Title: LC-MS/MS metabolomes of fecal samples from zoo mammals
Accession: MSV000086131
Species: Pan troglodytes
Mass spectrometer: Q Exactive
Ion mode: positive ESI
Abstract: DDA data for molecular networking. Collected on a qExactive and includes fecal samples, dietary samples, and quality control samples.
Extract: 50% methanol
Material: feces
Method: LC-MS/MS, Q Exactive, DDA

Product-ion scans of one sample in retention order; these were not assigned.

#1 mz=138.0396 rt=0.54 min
m/z | intensità
56.9651 | 469
84.9597 | 1000
90.9477 | 71
97.9912 | 48
100.0244 | 56
102.9701 | 140
103.0241 | 66
115.0240 | 251
128.9508 | 52
133.0346 | 742

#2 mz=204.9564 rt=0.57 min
m/z | intensità
90.9766 | 310
186.9119 | 1000

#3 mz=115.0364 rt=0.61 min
m/z | intensità
56.0499 | 125
58.0654 | 1000
78.0801 | 30
87.0916 | 577
115.0366 | 155

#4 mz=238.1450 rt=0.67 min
m/z | intensità
90.9475 | 63
107.9504 | 80
133.9660 | 64
145.9659 | 102
149.9609 | 128
151.9765 | 143
163.9767 | 210
164.9846 | 144
177.9923 | 1000
192.1229 | 58

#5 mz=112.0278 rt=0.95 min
m/z | intensità
56.9651 | 149
57.0338 | 42
70.0288 | 21
75.0097 | 162
84.0150 | 1000
90.0150 | 59
93.0202 | 771
99.0202 | 49

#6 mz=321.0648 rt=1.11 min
m/z | intensità
149.0124 | 75
154.9817 | 24
172.9922 | 23
191.0223 | 40
199.0077 | 140
211.0077 | 170
228.0212 | 45
228.9761 | 387
229.0182 | 1000
246.9789 | 437

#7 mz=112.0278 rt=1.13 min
m/z | intensità
56.9651 | 162
57.0338 | 39
74.9752 | 20
75.0097 | 170
75.0439 | 23
84.0150 | 1000
90.0150 | 64
93.0202 | 849
99.0202 | 44

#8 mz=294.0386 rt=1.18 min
m/z | intensità
155.9866 | 320
175.9763 | 187
218.9332 | 108
219.9354 | 172
220.0026 | 650
220.9344 | 146
234.0183 | 1000
238.0132 | 361
246.0181 | 143
294.0387 | 123

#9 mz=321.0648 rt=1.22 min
m/z | intensità
149.0123 | 76
154.9821 | 33
164.9845 | 23
199.0078 | 180
211.0078 | 158
228.0223 | 59
228.9762 | 374
229.0183 | 1000
246.9787 | 436
269.9958 | 28

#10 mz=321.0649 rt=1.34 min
m/z | intensità
131.0016 | 27
149.0121 | 60
199.0079 | 162
209.0602 | 33
211.0076 | 169
221.0088 | 29
228.9763 | 269
229.0182 | 1000
246.9783 | 340
247.0293 | 35

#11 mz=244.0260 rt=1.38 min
m/z | intensità
116.9636 | 29
128.9633 | 30
146.9741 | 31
158.9809 | 29
164.9846 | 150
198.1122 | 36
202.9998 | 110
218.9950 | 32
221.0106 | 1000
244.0270 | 38

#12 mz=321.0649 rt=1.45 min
m/z | intensità
149.0119 | 33
154.9818 | 29
172.9928 | 33
191.0228 | 33
199.0072 | 112
211.0083 | 118
221.0105 | 194
228.9705 | 267
229.0183 | 1000
246.9784 | 386

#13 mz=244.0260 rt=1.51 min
m/z | intensità
116.9633 | 34
128.9632 | 29
146.9741 | 39
158.9809 | 36
164.9845 | 153
198.1124 | 31
202.9702 | 26
202.9998 | 115
221.0105 | 1000
244.0265 | 34

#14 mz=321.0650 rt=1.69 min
m/z | intensità
149.0115 | 71
154.9820 | 23
164.9858 | 23
173.1286 | 32
199.0080 | 115
211.0073 | 124
228.9717 | 254
229.0182 | 1000
246.9789 | 401
257.0598 | 108

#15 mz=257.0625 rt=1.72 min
m/z | intensità
96.0444 | 54
132.9859 | 53
219.0530 | 64
229.0068 | 70
257.0625 | 1000

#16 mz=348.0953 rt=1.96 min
m/z | intensità
86.0965 | 55
200.0232 | 46
218.0324 | 109
236.0446 | 38
256.0484 | 247
274.0351 | 43
274.0593 | 1000
290.0301 | 43
292.0697 | 445
348.0952 | 76

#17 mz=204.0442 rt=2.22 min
m/z | intensità
81.0003 | 60
86.0962 | 42
133.0075 | 39
144.0655 | 227
145.0074 | 362
151.0181 | 75
158.1541 | 44
163.0178 | 1000
181.0285 | 431
186.0582 | 152

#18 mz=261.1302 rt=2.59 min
m/z | intensità
86.0964 | 63
133.0344 | 41
187.0282 | 47
187.0457 | 98
199.0813 | 289
205.0555 | 195
217.0925 | 51
225.0602 | 63
243.0712 | 188
261.1304 | 1000

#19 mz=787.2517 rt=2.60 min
m/z | intensità
107.0796 | 21
435.7476 | 25
445.2188 | 452
507.1725 | 55
525.1876 | 29
577.2610 | 958
639.2136 | 376
657.2270 | 1000
670.4952 | 27
758.3563 | 28

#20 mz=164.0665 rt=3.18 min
m/z | intensità
82.0137 | 188
100.0242 | 1000
105.0334 | 110
115.0865 | 194
118.0349 | 321
121.9577 | 103
123.0401 | 111
123.9547 | 85
149.0119 | 92
164.0698 | 88

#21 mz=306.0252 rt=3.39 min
m/z | intensità
91.0541 | 30
107.0490 | 71
158.0610 | 1000
200.0173 | 660
234.0050 | 58
242.0279 | 106
255.0170 | 32
259.0396 | 56
306.0255 | 161

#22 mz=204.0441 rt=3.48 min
m/z | intensità
121.9578 | 171
133.0074 | 50
139.9819 | 64
145.0075 | 322
149.0412 | 36
151.0182 | 89
162.0307 | 33
162.0567 | 35
163.0179 | 1000
181.0285 | 439

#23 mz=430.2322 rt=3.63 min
m/z | intensità
126.0916 | 39
139.0616 | 58
255.1127 | 23
273.1230 | 710
286.1294 | 193
287.1339 | 46
304.1400 | 1000
305.1429 | 337
430.2285 | 27

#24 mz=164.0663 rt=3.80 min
m/z | intensità
82.0137 | 189
100.0242 | 1000
105.0334 | 96
115.0866 | 200
118.0349 | 344
121.9579 | 101
123.0401 | 128
123.9547 | 64
149.0119 | 97
164.0694 | 51

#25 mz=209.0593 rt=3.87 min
m/z | intensità
84.9597 | 500
102.9702 | 77
123.0232 | 208
125.9862 | 165
133.0076 | 91
135.0232 | 732
143.9968 | 128
153.0338 | 263
173.0389 | 417
209.0599 | 1000

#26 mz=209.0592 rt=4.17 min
m/z | intensità
84.9597 | 639
102.9702 | 92
123.0232 | 196
125.9862 | 184
135.0231 | 755
143.9967 | 163
153.0337 | 271
161.0388 | 79
173.0389 | 410
209.0598 | 1000

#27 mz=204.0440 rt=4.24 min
m/z | intensità
121.9578 | 330
133.0076 | 62
139.9685 | 51
139.9814 | 59
145.0074 | 369
151.0182 | 94
162.0303 | 40
163.0178 | 1000
181.0285 | 486
204.0443 | 38

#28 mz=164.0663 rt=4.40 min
m/z | intensità
82.0137 | 184
100.0242 | 1000
105.0334 | 93
115.0866 | 218
118.0348 | 307
121.9579 | 75
123.0401 | 136
131.0015 | 47
141.0508 | 57
149.0121 | 98

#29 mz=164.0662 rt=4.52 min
m/z | intensità
82.0137 | 185
100.0242 | 1000
105.0334 | 78
115.0866 | 256
118.0349 | 331
121.9578 | 74
123.0402 | 148
123.9548 | 55
141.0507 | 56
149.0121 | 124

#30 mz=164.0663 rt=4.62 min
m/z | intensità
82.0137 | 208
100.0242 | 1000
105.0334 | 73
115.0865 | 159
118.0349 | 330
121.9579 | 72
123.0402 | 144
123.9547 | 61
141.0507 | 63
149.0121 | 79

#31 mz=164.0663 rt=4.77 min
m/z | intensità
82.0137 | 182
100.0242 | 1000
105.0334 | 63
115.0865 | 145
118.0348 | 329
121.9578 | 68
123.0401 | 138
123.9548 | 60
141.0505 | 55
149.0120 | 72

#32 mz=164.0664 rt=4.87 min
m/z | intensità
82.0137 | 181
100.0243 | 1000
105.0334 | 78
115.0866 | 146
118.0349 | 309
121.9578 | 63
123.0402 | 139
123.9548 | 41
141.0507 | 54
149.0121 | 70

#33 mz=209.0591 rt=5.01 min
m/z | intensità
84.9596 | 1000
102.9702 | 146
123.0231 | 102
125.9537 | 59
125.9862 | 320
135.0231 | 401
143.9967 | 283
153.0336 | 146
173.0388 | 240
209.0598 | 617

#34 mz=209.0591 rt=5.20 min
m/z | intensità
84.9596 | 1000
102.9702 | 160
123.0232 | 78
125.9535 | 53
125.9862 | 312
135.0231 | 298
143.9968 | 307
153.0338 | 117
173.0388 | 173
209.0599 | 469

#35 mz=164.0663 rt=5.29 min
m/z | intensità
82.0137 | 203
100.0242 | 1000
105.0335 | 75
115.0866 | 169
118.0349 | 325
121.9578 | 69
123.0402 | 155
123.9549 | 48
141.0505 | 55
149.0121 | 93

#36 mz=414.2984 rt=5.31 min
m/z | intensità
76.0393 | 752
135.1168 | 364
158.0812 | 556
201.1638 | 373
211.1475 | 357
215.1792 | 565
229.1592 | 375
321.2566 | 699
339.2678 | 1000
414.2974 | 613

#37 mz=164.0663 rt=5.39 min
m/z | intensità
82.0138 | 186
100.0243 | 1000
105.0335 | 71
115.0866 | 197
118.0349 | 323
121.9578 | 66
123.0402 | 153
131.0015 | 51
141.0507 | 54
149.0120 | 90

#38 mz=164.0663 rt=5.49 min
m/z | intensità
82.0137 | 202
100.0242 | 1000
105.0335 | 81
115.0865 | 137
118.0348 | 298
121.9578 | 66
123.0402 | 156
123.9548 | 32
141.0508 | 60
149.0121 | 70

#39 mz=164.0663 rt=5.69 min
m/z | intensità
82.0137 | 203
100.0243 | 1000
105.0334 | 66
115.0866 | 161
118.0348 | 324
121.9578 | 59
123.0402 | 147
123.9548 | 38
141.0507 | 58
149.0120 | 73

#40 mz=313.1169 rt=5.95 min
m/z | intensità
84.9597 | 137
199.0388 | 389
217.0495 | 1000
226.2527 | 40
235.0596 | 95
240.0658 | 81
268.2625 | 69

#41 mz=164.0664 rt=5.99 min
m/z | intensità
82.0137 | 204
100.0243 | 1000
105.0335 | 73
115.0866 | 194
118.0348 | 359
121.9577 | 61
123.0402 | 185
131.0016 | 37
141.0506 | 65
149.0121 | 104

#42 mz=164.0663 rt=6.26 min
m/z | intensità
82.0137 | 196
100.0242 | 1000
105.0334 | 71
115.0866 | 111
118.0348 | 363
121.9577 | 51
123.0402 | 175
123.9549 | 30
141.0507 | 56
149.0121 | 58

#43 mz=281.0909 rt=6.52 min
m/z | intensità
84.9596 | 166
102.9702 | 30
189.0548 | 39
199.0388 | 393
217.0494 | 1000
235.0596 | 103
240.0652 | 116

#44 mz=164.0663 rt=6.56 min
m/z | intensità
82.0137 | 210
100.0242 | 1000
105.0335 | 79
115.0865 | 110
118.0348 | 344
121.9578 | 49
123.0402 | 168
123.9550 | 31
141.0508 | 68
149.0120 | 48

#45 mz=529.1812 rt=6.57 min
m/z | intensità
269.0779 | 113
283.0938 | 1000
529.1834 | 143

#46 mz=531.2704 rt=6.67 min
m/z | intensità
373.1664 | 275
391.1758 | 104
409.1682 | 46
411.1826 | 205
413.1981 | 261
429.1930 | 1000
431.2080 | 150
447.2027 | 196
449.1989 | 99
467.2118 | 78

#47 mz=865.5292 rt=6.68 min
m/z | intensità
80.9478 | 1000
82.9449 | 121
413.2654 | 38
415.2802 | 34
435.2481 | 101
436.2512 | 62
437.2631 | 373
473.2393 | 282
473.3221 | 93
475.2380 | 27

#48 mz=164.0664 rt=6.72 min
m/z | intensità
82.0137 | 194
100.0242 | 1000
105.0334 | 75
115.0866 | 174
118.0349 | 346
121.9578 | 40
123.0402 | 158
131.0011 | 38
141.0508 | 57
149.0121 | 92

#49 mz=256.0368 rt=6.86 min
m/z | intensità
113.0709 | 924
170.0247 | 136
171.0215 | 1000
187.0166 | 604
189.0320 | 582
205.0267 | 160
209.0536 | 96
212.0483 | 95
215.0114 | 597
233.0212 | 287

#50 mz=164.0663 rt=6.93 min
m/z | intensità
82.0137 | 217
100.0243 | 1000
105.0335 | 103
115.0865 | 120
118.0348 | 338
121.9576 | 37
123.0402 | 185
123.9548 | 21
141.0510 | 78
149.0120 | 48

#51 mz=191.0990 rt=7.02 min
m/z | intensità
105.9630 | 1000
128.0192 | 134
140.9508 | 71
141.9590 | 20
149.0233 | 68
149.9320 | 23
149.9527 | 349
167.9634 | 222

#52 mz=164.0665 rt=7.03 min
m/z | intensità
82.0137 | 183
100.0243 | 1000
105.0333 | 91
115.0866 | 111
118.0349 | 309
121.9576 | 24
123.0402 | 178
131.0016 | 24
141.0503 | 54
149.0120 | 52

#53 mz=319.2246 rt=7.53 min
m/z | intensità
83.0854 | 561
95.0855 | 882
111.0805 | 495
121.1012 | 489
133.1011 | 684
189.1277 | 477
207.1378 | 679
219.1372 | 462
301.2167 | 485
319.2243 | 1000

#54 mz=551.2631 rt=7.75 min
m/z | intensità
58.9968 | 34
221.7462 | 46
393.2366 | 460
551.2646 | 1000

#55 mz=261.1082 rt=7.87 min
m/z | intensità
113.0702 | 44
121.9630 | 41
178.9473 | 54
189.0546 | 1000
196.9565 | 57
243.1012 | 63
261.1089 | 400

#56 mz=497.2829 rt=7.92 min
m/z | intensità
90.9766 | 864
357.1472 | 67
429.2970 | 1000
470.3231 | 22

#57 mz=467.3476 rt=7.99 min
m/z | intensità
294.3179 | 31
301.3763 | 30
357.1463 | 145
358.1472 | 105
365.1937 | 183
366.1966 | 54
385.1793 | 102
425.2145 | 327
426.2178 | 159
467.3512 | 1000

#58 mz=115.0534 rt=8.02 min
m/z | intensità
56.0498 | 129
58.0654 | 1000
87.0916 | 638

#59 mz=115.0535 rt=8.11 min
m/z | intensità
56.0498 | 137
58.0654 | 1000
87.0916 | 640

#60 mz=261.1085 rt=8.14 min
m/z | intensità
53.9308 | 92
74.9176 | 133
82.9450 | 140
180.9418 | 114
189.0542 | 517
191.0113 | 114
192.9619 | 141
261.1086 | 1000

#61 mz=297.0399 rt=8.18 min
m/z | intensità
113.0709 | 616
171.0215 | 461
187.0163 | 300
189.0321 | 236
212.0481 | 85
215.0112 | 1000
228.0197 | 227
233.0218 | 423
256.0382 | 114
274.0248 | 129

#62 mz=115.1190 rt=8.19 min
m/z | intensità
56.0498 | 132
58.0654 | 1000
87.0916 | 631

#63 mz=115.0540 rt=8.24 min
m/z | intensità
56.0498 | 128
58.0654 | 1000
87.0916 | 643

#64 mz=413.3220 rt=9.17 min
m/z | intensità
120.0264 | 8
138.0644 | 11
198.0214 | 9
371.1616 | 159
372.1642 | 149
413.3235 | 1000

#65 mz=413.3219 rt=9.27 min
m/z | intensità
365.1511 | 14
371.1617 | 204
372.1648 | 160
413.3234 | 1000

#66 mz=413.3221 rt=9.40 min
m/z | intensità
61.9297 | 13
90.9767 | 24
107.9666 | 28
355.8321 | 19
371.1620 | 168
372.1671 | 119
413.3242 | 1000

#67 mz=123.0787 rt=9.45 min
m/z | intensità
81.0446 | 41
82.0525 | 1000
123.0788 | 54

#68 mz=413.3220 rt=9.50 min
m/z | intensità
57.8892 | 17
129.9016 | 20
371.1628 | 131
372.1659 | 117
413.3239 | 1000

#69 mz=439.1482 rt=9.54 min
m/z | intensità
60.0925 | 23
90.9764 | 36
97.1236 | 23
297.1335 | 35
312.0938 | 29
357.1467 | 402
371.1620 | 1000
381.6627 | 28

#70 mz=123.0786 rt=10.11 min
m/z | intensità
81.0447 | 58
82.0525 | 1000
95.0602 | 25
123.0800 | 51

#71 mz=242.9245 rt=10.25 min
m/z | intensità
61.9390 | 50
106.9507 | 525
161.0818 | 411
178.1064 | 56
179.0930 | 85
202.1086 | 1000
205.9175 | 64
220.1189 | 133

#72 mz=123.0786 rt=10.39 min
m/z | intensità
81.0447 | 82
82.0525 | 1000
83.0605 | 31
95.0603 | 33
123.0788 | 56

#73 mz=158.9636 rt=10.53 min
m/z | intensità
90.9767 | 1000
117.0915 | 22
118.0401 | 64
132.0558 | 26

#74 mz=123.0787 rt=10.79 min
m/z | intensità
54.0342 | 28
81.0447 | 75
82.0525 | 1000
95.0603 | 33
123.0793 | 30

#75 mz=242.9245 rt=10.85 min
m/z | intensità
57.0703 | 23
71.0856 | 35
106.9505 | 388
120.0554 | 30
161.0816 | 383
179.0927 | 127
200.0927 | 28
201.1138 | 34
202.1085 | 1000
220.1188 | 243

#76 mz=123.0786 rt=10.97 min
m/z | intensità
81.0447 | 56
82.0525 | 1000
95.0604 | 27
123.0787 | 42

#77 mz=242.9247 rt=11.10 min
m/z | intensità
71.0855 | 71
100.8543 | 42
106.9505 | 755
130.1594 | 37
131.1624 | 36
142.1592 | 44
161.0818 | 342
179.0937 | 62
202.1085 | 1000
220.1193 | 182

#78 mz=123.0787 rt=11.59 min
m/z | intensità
81.0447 | 58
82.0525 | 1000
95.0605 | 22
123.0787 | 42

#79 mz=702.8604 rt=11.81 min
m/z | intensità
90.9766 | 170
158.9640 | 349
226.9513 | 1000

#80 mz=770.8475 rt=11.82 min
m/z | intensità
90.9766 | 135
158.9641 | 274
226.9513 | 1000
362.9264 | 28

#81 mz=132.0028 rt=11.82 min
m/z | intensità
73.0284 | 23
74.0601 | 107
88.0044 | 59
90.9767 | 1000
97.0094 | 46
115.9640 | 23

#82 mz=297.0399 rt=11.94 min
m/z | intensità
113.0708 | 682
171.0213 | 490
187.0161 | 346
189.0318 | 289
205.0267 | 100
215.0109 | 1000
228.0196 | 240
233.0215 | 521
256.0374 | 139
274.0244 | 117

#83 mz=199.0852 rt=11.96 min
m/z | intensità
74.0964 | 43
74.9376 | 66
115.9640 | 1000
116.9680 | 51
117.9595 | 221
133.9746 | 270
135.9701 | 61
156.9906 | 100
158.9858 | 23

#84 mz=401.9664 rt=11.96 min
m/z | intensità
113.0709 | 213
171.0215 | 211
187.0165 | 133
189.0319 | 136
212.0485 | 42
215.0112 | 1000
233.0217 | 561
256.0377 | 144
264.8728 | 87
282.8833 | 48

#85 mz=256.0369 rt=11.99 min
m/z | intensità
85.0762 | 44
113.0709 | 646
171.0214 | 1000
187.0163 | 515
189.0320 | 496
205.0267 | 118
212.0485 | 68
215.0111 | 570
233.0216 | 235
256.0380 | 34

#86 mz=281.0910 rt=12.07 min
m/z | intensità
84.9595 | 187
102.9700 | 25
189.0543 | 33
199.0386 | 461
217.0492 | 1000
235.0596 | 97
240.0650 | 111

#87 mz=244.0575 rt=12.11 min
m/z | intensità
88.9526 | 303
114.9563 | 415
132.9668 | 259
178.9597 | 1000
180.9548 | 157
196.9699 | 111
201.9757 | 186
203.0314 | 227
221.0424 | 631
244.0574 | 115

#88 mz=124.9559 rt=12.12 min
m/z | intensità
60.9579 | 409
72.0090 | 94
81.0143 | 953
83.0603 | 87
90.0196 | 1000
99.0250 | 82
102.0219 | 35

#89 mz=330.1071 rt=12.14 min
m/z | intensità
113.0709 | 504
171.0211 | 402
187.0164 | 367
215.0113 | 697
226.8785 | 266
234.0400 | 1000
244.8882 | 280
265.8865 | 322
266.8714 | 562
284.8835 | 448

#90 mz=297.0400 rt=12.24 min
m/z | intensità
113.0709 | 792
171.0214 | 498
187.0162 | 360
189.0319 | 281
201.0718 | 339
215.0111 | 1000
228.0195 | 332
233.0215 | 479
256.0376 | 118
274.0247 | 152

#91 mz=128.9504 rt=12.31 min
m/z | intensità
77.0010 | 37
85.0068 | 904
86.0063 | 1000
88.0756 | 94
94.0121 | 205
95.0115 | 185
97.0152 | 85
108.0227 | 69
109.0223 | 50
111.9683 | 521

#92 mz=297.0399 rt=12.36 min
m/z | intensità
113.0709 | 662
171.0214 | 526
187.0163 | 329
189.0319 | 260
201.0720 | 251
215.0111 | 1000
228.0197 | 208
231.8991 | 103
233.0216 | 499
256.0376 | 100

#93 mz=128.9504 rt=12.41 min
m/z | intensità
77.0010 | 35
85.0068 | 560
86.0063 | 1000
88.0756 | 63
94.0120 | 142
95.0116 | 179
97.0151 | 63
109.0220 | 49
111.9683 | 517
122.0194 | 38

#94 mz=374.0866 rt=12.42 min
m/z | intensità
113.0709 | 1000
114.0788 | 272
187.0163 | 569
188.0244 | 401
202.0034 | 119
205.0279 | 167
253.8808 | 504
260.0087 | 722
279.8965 | 319
284.0923 | 142

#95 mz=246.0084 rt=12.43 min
m/z | intensità
176.9716 | 408
186.0085 | 272
194.9825 | 142
204.0191 | 185
204.9827 | 431
205.0556 | 147
222.0297 | 175
222.9929 | 1000
223.0665 | 467
246.0092 | 151

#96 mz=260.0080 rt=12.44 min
m/z | intensità
113.0709 | 1000
114.0788 | 212
149.0121 | 59
170.9850 | 42
173.0008 | 65
173.0232 | 48
177.0076 | 78
187.0158 | 45
188.0241 | 165
191.0116 | 53

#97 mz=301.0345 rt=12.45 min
m/z | intensità
113.0709 | 1000
114.0788 | 290
187.0164 | 173
188.0241 | 306
202.0031 | 67
205.0265 | 61
236.8776 | 73
253.8804 | 95
254.8877 | 93
260.0090 | 151

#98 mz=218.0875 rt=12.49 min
m/z | intensità
128.9507 | 254
131.0016 | 244
135.9265 | 165
149.0121 | 690
153.9367 | 266
167.0223 | 161
176.9719 | 1000
177.0067 | 435
194.9825 | 323
195.0719 | 598

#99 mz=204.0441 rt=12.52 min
m/z | intensità
111.9683 | 86
113.9637 | 95
121.9577 | 394
139.9684 | 70
145.0075 | 324
151.0180 | 90
160.0569 | 56
163.0179 | 1000
181.0285 | 487
192.1161 | 152

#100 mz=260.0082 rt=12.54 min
m/z | intensità
113.0709 | 1000
114.0787 | 222
115.9795 | 44
149.0122 | 47
170.9855 | 40
172.9520 | 41
177.0065 | 69
187.0167 | 68
188.0242 | 186
191.0113 | 54
